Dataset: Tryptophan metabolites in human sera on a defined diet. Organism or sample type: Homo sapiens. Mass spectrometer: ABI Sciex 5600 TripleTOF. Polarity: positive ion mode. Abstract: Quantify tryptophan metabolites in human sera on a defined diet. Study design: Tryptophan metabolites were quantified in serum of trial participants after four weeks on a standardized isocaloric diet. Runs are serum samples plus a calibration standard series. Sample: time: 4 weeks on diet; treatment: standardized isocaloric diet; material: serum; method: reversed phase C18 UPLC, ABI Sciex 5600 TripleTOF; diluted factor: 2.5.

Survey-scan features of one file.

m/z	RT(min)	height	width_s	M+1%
178.139	0.12	1.4e2	16	-
124.049	0.16	6.8e1	30	-
223.929	0.23	9.0e1	30	-
327.113	0.23	7.9e1	28	-
221.177	0.23	6.4e1	16	-
183.089	0.27	7.8e1	28	-
125.976	0.27	7.5e1	23	-
103.047	0.31	3.7e1	28	-
56.014	0.31	3.6e1	28	-
385.353	0.35	1.1e2	14	-
197.929	0.35	9.5e1	18	-
187.977	0.35	8.9e1	14	-
193.935	0.35	7.9e1	30	-
151.087	0.35	6.9e1	23	-
145.145	0.35	5.8e1	23	-
116.116	0.35	4.6e1	18	-
256.287	0.35	3.6e1	23	-
355.147	0.39	6.5e1	21	-
253.206	0.39	5.0e1	25	-
90.514	0.39	4.7e1	30	-
143.095	0.39	4.7e1	21	-
158.096	0.42	7.0e1	25	-
182.080	0.42	5.0e1	18	-
116.985	0.46	6.7e1	14	-
185.110	0.46	4.8e1	18	-
88.082	0.46	4.3e1	28	-
234.968	0.46	3.4e1	18	-
369.395	0.50	4.9e2	12	37
465.502	0.50	2.6e2	16	-
202.128	0.50	1.2e2	21	-
153.069	0.50	1.2e2	18	-
218.952	0.50	1.1e2	16	-
181.950	0.50	1.0e2	12	-
148.949	0.50	9.2e1	14	-
166.100	0.50	8.2e1	18	-
114.065	0.50	7.6e1	21	-
177.000	0.50	7.4e1	18	-
200.113	0.50	6.7e1	18	-
170.098	0.50	6.2e1	25	-
172.150	0.50	5.2e1	32	-
131.997	0.50	5.0e1	23	-
165.105	0.54	7.3e1	23	-
160.112	0.54	6.0e1	16	-
158.169	0.54	5.9e1	18	-
91.059	0.58	3.8e2	9	-
126.981	0.58	3.7e2	9	-
241.278	0.58	3.4e2	11	-
381.321	0.58	2.9e2	14	-
85.034	0.58	2.7e2	14	-
141.175	0.58	2.6e2	9	-
156.979	0.58	2.3e2	23	-
144.116	0.58	2.2e2	9	-
173.095	0.58	1.8e2	18	-
253.981	0.58	1.7e2	7	-
215.148	0.58	1.6e2	28	-
169.115	0.58	1.4e2	11	-
148.109	0.58	1.3e2	9	-
212.113	0.58	1.1e2	25	-
84.966	0.62	5.6e2	11	-
56.968	0.62	3.5e2	14	-
61.011	0.62	1.8e2	14	-
125.997	0.62	9.5e1	14	-
223.088	0.62	7.3e1	34	-
225.113	0.62	4.7e1	11	-
198.096	0.62	4.3e1	32	-
111.019	0.65	5.1e2	11	-
112.016	0.65	3.9e2	11	-
182.980	0.65	2.6e2	9	-
188.194	0.65	1.7e2	7	-
159.164	0.65	5.2e1	9	-
116.080	0.69	5.4e2	14	-
274.973	0.69	3.0e2	12	-
133.110	0.69	1.8e2	16	-
279.190	0.69	8.2e1	25	-
335.163	0.73	5.5e2	18	29
395.084	0.73	3.5e2	14	-
491.088	0.73	2.6e2	14	-
492.942	0.73	2.3e2	12	-
393.343	0.73	1.8e2	18	-
351.140	0.73	1.1e2	12	-
309.241	0.73	8.9e1	12	-
371.356	0.73	3.9e1	18	-
404.050	0.77	2.7e2	14	-
381.066	0.77	1.2e2	14	-
233.122	0.77	9.7e1	12	-
216.036	0.77	9.5e1	14	-
198.124	0.77	6.4e1	14	-
287.101	0.81	2.2e2	16	-
350.070	0.81	1.5e2	14	-
245.075	0.81	1.4e2	14	-
108.957	0.81	1.2e2	11	-
185.060	0.81	1.1e2	9	-
180.088	0.81	1.1e2	12	-
221.112	0.81	9.9e1	18	-
336.053	0.85	5.7e2	16	-
184.113	0.85	4.4e2	12	-
413.314	0.85	4.2e2	16	-
449.063	0.85	2.7e2	16	-
389.324	0.85	1.4e2	14	-
207.071	0.85	1.1e2	14	-
279.158	0.85	7.4e1	12	-
215.078	0.85	6.6e1	9	-
282.074	0.85	4.0e1	11	-
258.927	0.88	4.3e2	11	-
429.603	0.88	3.5e2	11	-
472.043	0.88	3.1e2	16	-
394.918	0.88	2.4e2	11	-
343.064	0.88	2.2e2	14	-
361.820	0.88	1.8e2	9	-
497.375	0.88	1.4e2	11	-
301.108	0.88	7.4e1	14	-
298.086	0.96	5.9e2	18	-
371.077	0.96	1.2e2	11	-
148.073	1.00	3.2e2	7	-
97.036	1.04	5.1e2	9	-
186.127	1.04	4.9e2	12	-
219.069	1.04	4.6e2	7	-
145.063	1.04	4.2e2	9	-
204.106	1.04	4.0e2	7	-
327.165	1.04	3.9e2	14	-
53.016	1.04	2.8e2	9	-
109.037	1.04	1.2e2	12	-
249.134	1.08	5.1e2	12	-
234.006	1.08	4.3e2	21	-
129.066	1.08	3.0e2	18	-
355.110	1.08	1.4e2	18	-
84.086	1.11	4.9e2	12	-
148.110	1.11	3.2e2	16	-
96.968	1.11	3.0e2	9	-
130.978	1.11	2.3e2	9	-
99.052	1.11	2.2e2	18	-
112.965	1.11	1.5e2	9	-
83.055	1.11	1.0e2	12	-
89.946	1.11	9.1e1	12	-
102.063	1.15	4.9e2	9	-
225.281	1.15	4.2e2	9	-
56.052	1.15	3.1e2	14	-
216.145	1.15	2.4e2	18	-
372.145	1.15	1.8e2	9	-
465.500	1.15	1.7e2	14	-
384.345	1.15	1.4e2	28	-
141.176	1.15	1.0e2	14	-
373.143	1.15	8.6e1	34	-
78.783	1.19	4.9e2	7	-
65.997	1.19	3.6e2	9	-
95.056	1.23	5.4e2	11	-
113.043	1.23	5.2e2	7	-
326.162	1.23	3.4e2	11	-
142.098	1.23	2.9e2	18	-
292.132	1.23	2.2e2	7	-
392.331	1.23	2.1e2	16	-
146.094	1.23	1.5e2	28	-
111.089	1.23	8.9e1	16	-
105.041	1.23	8.7e1	14	-
291.102	1.27	5.0e2	16	-
183.101	1.27	1.7e2	9	-
371.358	1.27	6.5e1	14	-
355.148	1.27	4.7e1	14	-
215.038	1.31	2.5e2	9	-
369.395	1.31	1.9e2	14	-
148.056	1.31	1.0e2	21	-
129.028	1.31	1.0e2	14	-
85.837	1.31	7.8e1	16	-
128.046	1.31	6.3e1	21	-
168.080	1.31	5.2e1	18	-
385.348	1.31	4.0e1	21	-
170.028	1.31	3.6e1	14	-
239.025	1.31	2.6e1	14	-
69.075	1.34	1.2e2	11	-
162.127	1.34	7.8e1	23	-
176.085	1.34	7.0e1	14	-
237.022	1.34	6.3e1	12	-
153.104	1.34	3.9e1	18	-
55.011	1.38	1.7e2	44	-
369.357	1.38	6.1e1	21	-
192.978	1.38	4.8e1	11	-
100.048	1.38	4.7e1	39	-
189.975	1.38	3.3e1	21	-
97.109	1.38	2.6e1	9	-
85.070	1.38	1.9e1	21	-
154.099	1.42	2.2e2	25	-
134.117	1.42	1.1e2	11	-
186.130	1.42	9.1e1	14	-
158.094	1.42	5.0e1	18	-
121.073	1.42	2.2e1	16	-
114.064	1.46	1.4e2	12	-
152.071	1.46	9.8e1	14	-
179.124	1.46	4.5e1	62	-
120.091	1.46	3.1e1	30	-
58.068	1.46	3.1e1	14	-
181.071	1.50	2.0e2	12	-
187.079	1.50	9.3e1	25	-
125.070	1.50	7.2e1	46	-
182.080	1.50	6.5e1	18	-
221.177	1.50	6.3e1	16	-
101.068	1.50	4.3e1	18	-
100.119	1.50	3.2e1	16	-
163.165	1.50	2.2e1	11	-
125.996	1.50	2.0e1	9	-
282.311	1.54	6.4e1	18	-
253.207	1.54	5.8e1	18	-
163.089	1.54	4.0e1	21	-
209.136	1.54	3.2e1	14	-
115.085	1.57	5.9e1	23	-
159.059	1.57	3.5e1	11	-
230.164	1.61	6.5e1	11	-
358.241	1.61	6.5e1	16	-
154.063	1.61	6.2e1	9	-
104.079	1.61	4.1e1	60	-
109.076	1.61	2.8e1	11	-
158.169	1.61	2.8e1	30	-
71.054	1.61	2.4e1	16	-
121.038	1.61	2.4e1	16	-
158.097	1.65	1.6e2	16	-
171.097	1.65	1.3e2	16	-
384.346	1.65	1.2e2	9	-
316.172	1.65	1.2e2	11	-
194.136	1.65	1.0e2	9	-
183.081	1.65	9.0e1	11	-
229.093	1.65	8.0e1	18	-
200.094	1.65	7.1e1	30	-
183.099	1.65	6.0e1	7	-
225.112	1.65	5.0e1	11	-
143.119	1.65	4.6e1	28	-
168.086	1.65	4.3e1	11	-
87.050	1.69	1.1e2	32	-
75.049	1.69	6.4e1	30	-
111.125	1.69	4.5e1	41	-
170.132	1.69	4.0e1	23	-
189.027	1.69	3.6e1	14	-
108.087	1.69	3.5e1	18	-
126.102	1.69	3.0e1	25	-
123.064	1.73	4.1e2	9	-
154.084	1.73	4.0e2	9	-
127.050	1.73	3.7e2	53	-
313.180	1.73	3.6e2	18	-
136.051	1.73	3.5e2	11	-
144.115	1.73	2.7e2	9	-
99.052	1.73	2.7e2	9	-
143.046	1.73	2.5e2	12	-
141.178	1.73	2.5e2	12	-
169.113	1.73	2.5e2	11	-
185.112	1.73	2.3e2	9	-
122.106	1.73	2.1e2	14	-
381.321	1.73	2.1e2	18	-
102.099	1.73	2.0e2	9	-
110.069	1.73	2.0e2	32	-
172.114	1.73	2.0e2	9	-
335.062	1.73	2.0e2	9	-
144.079	1.73	1.8e2	21	-
172.149	1.73	1.7e2	9	-
369.395	1.73	1.6e2	18	-
142.137	1.73	1.5e2	21	-
102.063	1.73	1.5e2	14	-
88.082	1.73	1.5e2	16	-
90.061	1.73	1.4e2	11	-
113.142	1.73	1.4e2	18	-
113.116	1.73	1.4e2	14	-
223.087	1.73	1.3e2	23	-
392.336	1.73	1.3e2	18	-
126.066	1.73	1.2e2	57	-
140.083	1.73	1.1e2	25	-
132.078	1.73	1.1e2	30	-
297.115	1.73	1.1e2	14	-
261.177	1.73	1.0e2	16	-
128.043	1.73	9.6e1	25	-
81.039	1.73	9.6e1	12	-
99.126	1.73	9.6e1	25	-
221.137	1.73	9.5e1	23	-
208.050	1.73	9.2e1	16	-
108.053	1.73	8.9e1	30	-
97.072	1.73	8.4e1	9	-
148.109	1.73	7.8e1	9	-
137.110	1.73	7.5e1	16	-
135.129	1.73	7.4e1	28	-
70.070	1.73	7.1e1	21	-
123.128	1.73	7.1e1	34	-
123.091	1.73	7.1e1	28	-
223.191	1.73	6.4e1	28	-
155.123	1.73	5.3e1	39	-
133.041	1.73	4.9e1	18	-
155.096	1.77	1.4e2	34	-
143.092	1.77	6.4e1	21	-
156.082	1.77	5.9e1	37	-
171.080	1.80	6.1e1	14	-
239.115	1.80	5.5e1	25	-
143.096	1.80	5.3e1	25	-
165.105	1.80	4.3e1	23	-
141.974	1.80	3.7e1	18	-
465.499	1.84	2.3e2	16	-
204.109	1.84	1.5e2	18	-
135.938	1.84	1.5e2	34	-
114.101	1.84	1.5e2	23	-
127.160	1.84	1.4e2	11	-
112.085	1.84	1.2e2	21	-
257.276	1.84	1.1e2	11	-
279.189	1.84	9.6e1	11	-
285.310	1.84	9.2e1	16	-
183.123	1.84	9.0e1	16	-
224.090	1.84	8.6e1	11	-
173.978	1.84	7.6e1	7	-
170.113	1.84	7.1e1	11	-
160.075	1.84	6.9e1	18	-
211.132	1.84	6.2e1	21	-
163.091	1.84	6.1e1	18	-
365.326	1.84	5.8e1	12	-
137.145	1.84	5.3e1	30	-
138.103	1.84	2.9e1	12	-
371.144	1.88	5.5e2	23	30
129.080	1.88	5.0e2	25	-
148.946	1.88	3.8e2	32	-
391.330	1.88	2.9e2	9	-
384.346	1.88	2.5e2	11	-
341.131	1.88	2.1e2	11	-
271.122	1.88	2.0e2	11	-
160.114	1.88	1.8e2	7	-
85.035	1.88	1.5e2	21	-
235.195	1.88	1.4e2	14	-
226.285	1.88	1.4e2	9	-
383.338	1.88	1.2e2	18	-
234.116	1.88	1.1e2	23	-
152.084	1.88	1.1e2	18	-
142.099	1.88	9.8e1	21	-
271.293	1.88	9.4e1	23	-
281.082	1.88	9.1e1	21	-
155.194	1.88	8.3e1	16	-
188.146	1.88	8.2e1	25	-
193.144	1.88	7.8e1	25	-
137.074	1.88	7.8e1	14	-
256.293	1.88	7.3e1	9	-
151.126	1.88	5.5e1	25	-
79.059	1.88	4.2e1	28	-
279.124	1.92	2.7e2	16	-
133.940	1.92	2.6e2	25	-
100.083	1.92	2.0e2	16	-
107.917	1.92	1.8e2	9	-
150.944	1.92	1.5e2	14	-
118.132	1.92	1.4e2	21	-
138.068	1.92	1.3e2	14	-
371.358	1.92	1.3e2	11	-
217.129	1.92	1.3e2	37	-
200.147	1.92	1.3e2	23	-
351.346	1.92	1.3e2	30	-
189.977	1.92	1.2e2	9	-
169.212	1.92	1.1e2	9	-
255.259	1.92	1.1e2	11	-
95.093	1.92	1.1e2	16	-
103.047	1.92	1.0e2	9	-
74.065	1.92	9.4e1	67	-
168.078	1.92	9.3e1	14	-
186.167	1.92	9.3e1	32	-
219.127	1.92	8.9e1	21	-
239.264	1.92	8.8e1	14	-
214.036	1.92	8.4e1	14	-
107.094	1.92	8.3e1	32	-
112.049	1.92	7.2e1	34	-
109.037	1.92	7.1e1	34	-
105.078	1.92	5.9e1	25	-
158.170	1.92	5.8e1	14	-
145.116	1.92	5.5e1	21	-
128.119	1.92	5.2e1	18	-
127.124	1.92	5.2e1	16	-
177.072	1.92	5.1e1	28	-
57.037	1.92	4.4e1	32	-
142.061	1.92	4.1e1	16	-
183.069	1.96	4.6e2	14	-
130.134	1.96	3.5e1	25	-
125.997	1.96	3.1e1	16	-
84.086	1.96	2.8e1	32	-
170.097	2.03	6.8e1	14	-
116.117	2.03	3.6e1	30	-
56.014	2.03	3.2e1	28	-
180.119	2.07	3.0e2	12	-
131.941	2.07	2.6e2	32	-
94.072	2.07	2.5e2	9	-
145.046	2.07	2.0e2	12	-
146.074	2.07	1.7e2	9	-
84.965	2.07	1.6e2	21	-
135.956	2.07	1.5e2	7	-
128.981	2.07	1.5e2	21	-
223.085	2.07	1.4e2	16	-
202.972	2.07	1.1e2	16	-
96.051	2.07	9.4e1	25	-
165.074	2.07	5.5e1	11	-
174.128	2.07	4.2e1	18	-
136.035	2.07	3.8e1	21	-
146.040	2.11	2.7e2	14	-
128.961	2.11	2.2e2	16	-
60.048	2.11	1.8e2	39	-
187.077	2.11	1.8e2	28	-
55.013	2.11	1.6e2	14	-
124.088	2.11	4.7e1	16	-
159.130	2.11	4.3e1	39	-
76.044	2.11	3.4e1	37	-
68.998	2.11	2.7e1	16	-
391.328	2.15	4.5e2	14	-
203.993	2.15	4.4e2	9	-
192.052	2.15	4.0e2	12	-
140.106	2.15	3.7e2	16	-
173.096	2.15	3.5e2	9	-
